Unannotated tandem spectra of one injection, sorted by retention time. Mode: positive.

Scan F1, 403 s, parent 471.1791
short (0-10%) at m/z 185.0428,191.0824,253.1411,259.0846,267.1510,323.0854,360.3036.
medium (10-40%) at m/z 234.0876,469.1942.
tall (40-100%) at m/z 471.1836.

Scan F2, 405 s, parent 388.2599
short (0-10%) at m/z 178.1175.
medium (10-40%) at m/z 89.0585,133.0867,177.1116,372.2350.
tall (40-100%) at m/z 371.2280.

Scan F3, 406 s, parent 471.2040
medium (10-40%) at m/z 185.0404,185.1089,198.0344,232.0682,234.0757,235.0869,277.1076,309.1229,438.1584.
tall (40-100%) at m/z 469.1669.

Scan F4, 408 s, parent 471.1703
tall (40-100%) at m/z 190.1076,201.0283,217.0739,234.0859,301.0216,323.1190,345.0810,351.9619,441.1750,469.1653.

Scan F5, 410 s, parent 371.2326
short (0-10%) at m/z 353.2309.
medium (10-40%) at m/z 134.0907,221.1372,283.1699,327.1944,369.1840.
tall (40-100%) at m/z 89.0592,133.0869,177.1108,371.2281.

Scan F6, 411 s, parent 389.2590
short (0-10%) at m/z 305.0403,327.2017.
medium (10-40%) at m/z 89.0605,133.0858,177.1156,372.2329.
tall (40-100%) at m/z 371.2281.

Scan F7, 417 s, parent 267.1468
tall (40-100%) at m/z 116.9866,133.0867,137.9860,191.1046,197.0480,207.0969,232.0450,233.1040,237.0404,241.0530.

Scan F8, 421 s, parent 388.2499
short (0-10%) at m/z 134.0884,221.1413,327.1969,373.2210.
medium (10-40%) at m/z 89.0573,133.0859,177.1140,372.2326,388.2553.
tall (40-100%) at m/z 371.2275.

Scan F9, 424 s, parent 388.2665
short (0-10%) at m/z 327.1937.
medium (10-40%) at m/z 89.0599,133.0875,177.1104,372.2317.
tall (40-100%) at m/z 371.2290.

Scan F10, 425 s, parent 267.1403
tall (40-100%) at m/z 79.0525,99.0422,112.1244,157.0553,167.0667,182.0389,185.0854,201.0445,205.1142,209.0408.

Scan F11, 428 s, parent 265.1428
medium (10-40%) at m/z 89.0602,147.0437,152.9995,187.1028,193.0061,205.0860,232.0274,238.1888,262.0706.
tall (40-100%) at m/z 265.1393.

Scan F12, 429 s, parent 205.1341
tall (40-100%) at m/z 115.0451,126.0407,128.0186,142.0429,145.0445,146.0594,161.0618,182.0881,183.0765,184.0898.

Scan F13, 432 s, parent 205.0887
short (0-10%) at m/z 123.0268,152.9529,163.0249,165.0497,170.0313,184.0804,187.0990.
medium (10-40%) at m/z 161.0659,183.0777.
tall (40-100%) at m/z 205.0908.

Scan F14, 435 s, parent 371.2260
short (0-10%) at m/z 87.0518,154.9842,282.9718.
medium (10-40%) at m/z 221.1443,284.1748,327.1988.
tall (40-100%) at m/z 89.0595,133.0846,177.1131,371.2272.

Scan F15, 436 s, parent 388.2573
short (0-10%) at m/z 221.1377,265.1677,283.1747.
medium (10-40%) at m/z 89.0589,133.0843,177.1133,372.2326,388.2525.
tall (40-100%) at m/z 371.2266.

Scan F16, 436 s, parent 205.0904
short (0-10%) at m/z 128.9370,139.0495,149.1081,162.9940,164.0356,169.0456,184.0247.
medium (10-40%) at m/z 150.0550,183.0741.
tall (40-100%) at m/z 205.0909.

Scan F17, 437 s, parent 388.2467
short (0-10%) at m/z 327.2020.
medium (10-40%) at m/z 89.0599,133.0853,177.1124,372.2318.
tall (40-100%) at m/z 371.2274.

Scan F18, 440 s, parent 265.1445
short (0-10%) at m/z 100.0466,109.0524,159.0770,202.9961,209.1171,243.0542,255.0420.
medium (10-40%) at m/z 111.0416,193.0039.
tall (40-100%) at m/z 265.1441.

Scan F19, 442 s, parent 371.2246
short (0-10%) at m/z 146.9124,154.0987,233.9657,319.8770,327.2572,328.2106.
tall (40-100%) at m/z 89.0599,133.0847,177.1121,371.2282.

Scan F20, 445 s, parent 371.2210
short (0-10%) at m/z 87.0443,133.0523,195.1252,327.1997,369.1924.
medium (10-40%) at m/z 221.1402,283.1713.
tall (40-100%) at m/z 89.0607,133.0849,177.1139.

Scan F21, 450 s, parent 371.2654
medium (10-40%) at m/z 134.1015,208.0348,283.1798,291.0028,299.1004,327.2038,349.0158.
tall (40-100%) at m/z 89.0592,133.0844,177.1116.

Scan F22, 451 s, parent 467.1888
short (0-10%) at m/z 86.0949,174.0135,208.0685,255.0158,268.9726,338.0514,405.1567,453.1586.
medium (10-40%) at m/z 324.0773.
tall (40-100%) at m/z 467.1903.

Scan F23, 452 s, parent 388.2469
short (0-10%) at m/z 87.0443,221.1412,283.1754.
medium (10-40%) at m/z 89.0591,133.0869,177.1117,327.1969,372.2295.
tall (40-100%) at m/z 371.2284.

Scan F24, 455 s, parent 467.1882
short (0-10%) at m/z 185.0407,217.0036,225.1260,234.9330,305.1546,329.0660,363.1525,385.0422.
medium (10-40%) at m/z 267.1676.
tall (40-100%) at m/z 467.1860.

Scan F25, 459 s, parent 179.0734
medium (10-40%) at m/z 135.0745.
tall (40-100%) at m/z 121.0985,147.0432,161.0616,172.1131.

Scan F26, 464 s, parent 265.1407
short (0-10%) at m/z 81.0704,143.0280,146.9956,175.0416,187.1101,229.1226,255.0369,259.1061.
medium (10-40%) at m/z 105.0675.
tall (40-100%) at m/z 265.1437.

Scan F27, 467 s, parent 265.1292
tall (40-100%) at m/z 145.0991,165.0918,173.1362,175.0689,200.0872,209.0818,228.0828,237.0773,249.1436,252.0925.

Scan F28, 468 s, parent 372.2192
medium (10-40%) at m/z 221.1337,228.8889,282.0241,299.0688,299.1118,353.0606,370.1618.
tall (40-100%) at m/z 89.0587,133.0853,177.1125.

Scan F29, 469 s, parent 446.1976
short (0-10%) at m/z 149.0935,159.1128,175.0775,193.0783,211.1126,267.1411.
medium (10-40%) at m/z 199.1139,247.1305,266.1422.
tall (40-100%) at m/z 265.1432.

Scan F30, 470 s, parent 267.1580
short (0-10%) at m/z 85.0628,123.0751,160.1168,216.9733,225.0293,226.0774,232.0950,248.1212,250.1516.
tall (40-100%) at m/z 267.1566.

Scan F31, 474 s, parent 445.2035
short (0-10%) at m/z 119.0790,187.1117,193.0884,217.1162,248.1363,283.1524.
medium (10-40%) at m/z 247.1345,266.1468.
tall (40-100%) at m/z 265.1452.

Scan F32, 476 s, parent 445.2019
short (0-10%) at m/z 147.0812,175.0765,187.1158,189.0913,211.1145,217.1254.
medium (10-40%) at m/z 193.0818,247.1316,266.1466.
tall (40-100%) at m/z 265.1439.

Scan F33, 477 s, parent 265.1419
short (0-10%) at m/z 131.0469,145.1057.
medium (10-40%) at m/z 137.0127,173.0577,175.0715,193.0057,223.0370,235.1371,239.0975.
tall (40-100%) at m/z 265.1431.

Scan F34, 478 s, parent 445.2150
short (0-10%) at m/z 111.0435,158.0719,175.0727,211.1124,217.1242,229.1236.
medium (10-40%) at m/z 193.0851,247.1325,266.1434.
tall (40-100%) at m/z 265.1428.

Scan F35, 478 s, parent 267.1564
short (0-10%) at m/z 114.0423,150.1056,151.1017,167.1123,209.0608,214.0072,221.0440,237.0386,265.1466.
tall (40-100%) at m/z 267.1572.

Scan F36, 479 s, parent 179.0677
short (0-10%) at m/z 84.9581,119.0521,123.0437,131.9977,146.0322,149.0645,154.0575.
medium (10-40%) at m/z 147.0428,161.0609.
tall (40-100%) at m/z 179.0692.

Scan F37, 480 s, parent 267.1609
short (0-10%) at m/z 91.0520,130.9997,131.0874,185.1212,193.1172,195.0999,228.9427,243.0397.
medium (10-40%) at m/z 265.1469.
tall (40-100%) at m/z 267.1571.

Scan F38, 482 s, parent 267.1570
short (0-10%) at m/z 159.0739,189.0879,191.1037,195.0488,217.0029,235.0589,249.1477,249.2119,265.1397.
tall (40-100%) at m/z 267.1539.

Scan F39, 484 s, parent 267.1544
short (0-10%) at m/z 93.0708,139.1661,167.1064,194.0910,219.0349,249.0911,249.1133,265.1425,265.1749.
tall (40-100%) at m/z 267.1559.

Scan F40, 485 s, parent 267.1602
short (0-10%) at m/z 97.0630,184.0675,187.0445,194.0866,222.1534,242.1113,265.0644,265.1407.
medium (10-40%) at m/z 249.1471.
tall (40-100%) at m/z 267.1576.

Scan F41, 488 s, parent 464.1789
medium (10-40%) at m/z 120.0508,130.0529,173.1503,187.0716,192.0933,210.9049,228.0490,267.1547,291.0090.
tall (40-100%) at m/z 265.1444.

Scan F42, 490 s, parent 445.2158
short (0-10%) at m/z 97.0292,159.0732,159.1174,175.0779,189.0918,193.0849.
medium (10-40%) at m/z 161.0955,247.1341,266.1475.
tall (40-100%) at m/z 265.1424.

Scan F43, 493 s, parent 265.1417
short (0-10%) at m/z 84.9586,128.0605,133.0627,159.0794,208.0619,249.1588.
medium (10-40%) at m/z 147.0790,193.0811,247.1346.
tall (40-100%) at m/z 265.1425.

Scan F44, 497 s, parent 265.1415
medium (10-40%) at m/z 111.0444,134.0677,166.0551,172.1060,181.0928,193.0795,194.1219,229.1240,252.0917.
tall (40-100%) at m/z 265.1431.

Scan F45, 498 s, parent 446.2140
short (0-10%) at m/z 111.0447,123.0816,175.0767,187.1097,205.1239,248.1362.
medium (10-40%) at m/z 193.0859,247.1330,266.1476.
tall (40-100%) at m/z 265.1437.

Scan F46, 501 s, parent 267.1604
short (0-10%) at m/z 109.0646,146.1102,151.1110,165.0633,220.1026,225.1904,249.1123,249.1430,251.1234.
tall (40-100%) at m/z 267.1565.

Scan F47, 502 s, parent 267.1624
tall (40-100%) at m/z 128.0375,131.0869,136.0740,201.8472,211.1087,213.1266,233.0699,249.1439,263.0559,265.1397.

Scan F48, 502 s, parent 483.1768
short (0-10%) at m/z 152.0784,167.0902,293.0149,421.6705,429.1515,481.1981.
medium (10-40%) at m/z 310.9969,315.1277,335.0494.
tall (40-100%) at m/z 483.1837.

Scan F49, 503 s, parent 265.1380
tall (40-100%) at m/z 85.9647,105.0711,109.0978,147.0798,166.0787,174.9946,187.1168,201.1378,227.0692,237.0271.

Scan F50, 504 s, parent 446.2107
short (0-10%) at m/z 147.0811,175.0768,193.0882,200.1167,211.1098,212.1179,217.1211.
medium (10-40%) at m/z 247.1352,266.1472.
tall (40-100%) at m/z 265.1446.

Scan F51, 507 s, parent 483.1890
short (0-10%) at m/z 166.0607,187.9205,243.0359,267.1531,292.0914,295.0908,356.0939,368.9857,428.2705.
tall (40-100%) at m/z 483.1845.

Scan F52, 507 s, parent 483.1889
medium (10-40%) at m/z 138.0657,139.1018.
tall (40-100%) at m/z 108.0505,137.0571,297.3024,303.0936,381.0475,395.1841,415.6573,447.1207.

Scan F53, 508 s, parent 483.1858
short (0-10%) at m/z 193.0749,270.1316,281.1431,374.9091,403.9690,427.0683,481.4488.
medium (10-40%) at m/z 137.0569,414.1503.
tall (40-100%) at m/z 483.1844.

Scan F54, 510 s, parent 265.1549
tall (40-100%) at m/z 93.0730,100.9703,145.1021,151.0751,159.1174,175.0815,189.0839,190.1016,220.1747,252.0927.

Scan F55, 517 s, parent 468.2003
medium (10-40%) at m/z 226.0224,226.1647,258.9797,267.1707,301.0643,311.0697,311.1118,330.0840,398.2023.
tall (40-100%) at m/z 468.1943.

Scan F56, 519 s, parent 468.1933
medium (10-40%) at m/z 84.0805,179.0319,220.9697,249.0260,267.1755,268.1839,283.9984,438.1805,449.1692.
tall (40-100%) at m/z 468.1926.

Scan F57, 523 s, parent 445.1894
short (0-10%) at m/z 128.0633,145.1016,147.1178,217.1247,267.1527.
medium (10-40%) at m/z 187.1071,193.0844,247.1354,266.1433.
tall (40-100%) at m/z 265.1412.

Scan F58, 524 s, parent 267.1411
tall (40-100%) at m/z 151.0228,173.1327,183.0383,205.0352,205.1343,209.0825,233.1268,247.1239,249.1466,261.1024.

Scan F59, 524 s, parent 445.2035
short (0-10%) at m/z 85.0297,111.0445,147.0807,199.1134,235.1340,248.1376.
medium (10-40%) at m/z 187.1074,247.1317,266.1428.
tall (40-100%) at m/z 265.1428.

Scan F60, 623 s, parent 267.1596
tall (40-100%) at m/z 89.0574,99.0439,116.9879,177.0979,194.0960,201.1296,211.0918,215.1778,234.0241,249.1603.
